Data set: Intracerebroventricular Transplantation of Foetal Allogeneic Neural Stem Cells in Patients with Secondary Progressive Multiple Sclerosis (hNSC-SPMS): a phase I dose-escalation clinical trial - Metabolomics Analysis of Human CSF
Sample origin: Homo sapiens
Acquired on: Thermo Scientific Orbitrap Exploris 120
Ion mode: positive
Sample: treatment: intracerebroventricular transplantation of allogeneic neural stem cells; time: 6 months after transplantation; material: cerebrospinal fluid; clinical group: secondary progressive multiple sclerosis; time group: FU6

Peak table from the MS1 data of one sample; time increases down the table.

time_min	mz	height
3.83	72.937	2.1e5
3.83	77.001	2.0e5
3.83	427.298	2.0e5
3.83	222.032	1.9e5
3.83	100.932	1.8e5
3.83	78.501	1.6e5
3.83	127.979	1.5e5
3.83	702.214	1.5e5
3.83	69.495	1.3e5
3.83	132.976	1.2e5
3.84	105.520	7.9e5
3.84	169.977	4.4e5
3.84	139.041	4.3e5
3.84	129.536	4.2e5
3.84	248.148	3.6e5
3.84	333.047	3.3e5
3.84	537.150	3.2e5
3.84	137.038	3.0e5
3.84	249.939	2.6e5
3.84	129.979	2.4e5
3.84	254.645	2.1e5
3.84	456.168	1.7e5
3.84	96.011	1.6e5
3.84	279.542	1.4e5
3.84	272.902	1.3e5
3.84	332.911	1.1e5
3.84	173.984	1.1e5
3.84	503.108	1.1e5
3.84	234.132	7.6e5
3.84	302.916	6.7e5
3.84	119.029	5.6e5
3.84	117.530	5.6e5
3.84	89.011	3.3e5
3.84	131.023	3.2e5
3.84	125.536	2.8e5
3.84	234.460	1.8e5
3.84	111.530	1.4e5
3.84	115.527	1.3e5
3.85	98.014	7.1e5
3.85	288.893	2.4e5
3.85	535.171	2.3e5
3.85	300.921	2.0e5
3.85	537.167	1.1e5
3.85	108.023	4.9e5
3.85	259.029	3.3e5
3.85	127.972	2.0e5
3.85	252.401	1.3e5
3.85	338.342	1.1e5
3.85	290.913	1.1e5
3.85	131.521	7.2e4
3.86	178.991	6.5e5
3.86	105.016	5.4e5
3.86	96.515	3.2e5
3.86	150.014	2.9e5
3.86	300.055	2.9e5
3.86	119.514	2.7e5
3.86	96.961	2.4e5
3.86	140.951	2.4e5
3.86	166.991	2.3e5
3.86	556.173	2.3e5
3.86	251.935	2.2e5
3.86	224.067	1.5e5
3.86	138.980	1.2e5
3.86	166.004	1.1e5
3.86	147.031	8.6e5
3.86	138.480	4.8e5
3.86	173.030	4.4e5
3.86	296.538	3.2e5
3.86	113.029	2.1e5
3.86	193.504	2.1e5
3.86	103.011	1.7e5
3.86	668.178	1.4e5
3.86	137.964	9.0e4
3.87	594.158	3.0e5
3.87	168.999	2.8e5
3.87	125.964	2.7e5
3.87	165.983	2.4e5
3.87	150.988	1.4e5
3.87	247.944	1.1e5
3.87	181.996	4.2e5
3.87	98.016	3.1e5
3.87	143.959	2.4e5
3.87	193.989	2.3e5
3.87	299.062	1.6e5
3.87	190.071	1.0e5
3.87	160.964	9.8e4
3.87	279.900	9.0e4
3.88	203.081	2.3e5
3.88	117.523	1.2e5
3.88	501.087	8.4e4
3.88	954.977	2.2e5
3.89	165.994	1.3e5
3.89	834.794	2.8e5
3.89	834.856	2.5e5
3.89	108.518	1.1e5
3.90	835.856	3.5e5
3.90	953.978	2.9e5
3.90	954.265	2.8e5
3.90	114.518	1.3e5
3.90	213.983	1.2e5
